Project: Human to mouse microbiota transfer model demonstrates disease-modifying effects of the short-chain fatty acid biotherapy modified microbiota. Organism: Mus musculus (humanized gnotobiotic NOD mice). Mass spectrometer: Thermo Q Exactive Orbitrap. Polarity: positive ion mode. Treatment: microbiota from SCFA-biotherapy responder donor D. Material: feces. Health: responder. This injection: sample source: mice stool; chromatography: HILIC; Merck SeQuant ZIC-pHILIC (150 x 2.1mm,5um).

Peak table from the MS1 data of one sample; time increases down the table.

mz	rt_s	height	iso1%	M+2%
471.2197	1257	1.9e6	-	-
402.2209	1257	1.9e6	-	-
387.2337	1257	1.4e6	-	-
323.1597	1257	1.3e6	-	-
207.6398	1257	1.1e6	-	-
382.1977	1259	4.5e6	20	-
327.2037	1259	3.4e6	-	-
274.2130	1259	2.3e6	15	-
156.1500	1259	1.6e6	-	-
431.2573	1259	1.6e6	-	-
417.2456	1259	1.1e6	-	-
362.2041	1260	3.9e6	19	-
399.1759	1260	1.2e6	-	-
266.1246	1260	1.2e6	-	-
464.2361	1260	1.1e6	-	-
384.2274	1261	3.8e6	21	-
137.6102	1261	3.7e6	-	-
341.1709	1261	1.8e6	-	-
224.1402	1262	3.1e6	-	-
429.2466	1262	3.0e6	-	-
216.1347	1262	1.8e6	22	-
443.2505	1262	1.3e6	-	-
228.1702	1262	1.3e6	-	-
285.1450	1263	2.9e6	20	-
311.1749	1263	1.1e6	-	-
224.1307	1264	2.7e6	-	-
373.1970	1264	1.4e6	-	-
332.1828	1264	1.1e6	-	-
262.1556	1265	1.8e6	-	-
134.1178	1265	1.7e6	-	-
265.1113	1265	1.7e6	-	-
260.1974	1265	1.5e6	-	-
165.1134	1265	1.4e6	-	-
209.1291	1266	3.9e6	16	-
297.1448	1266	1.9e6	-	-
246.1564	1266	1.3e6	-	-
97.9915	1267	4.4e6	-	-
325.1879	1269	2.0e6	21	-
278.1504	1269	4.1e6	-	-
244.1660	1269	4.1e6	11	-
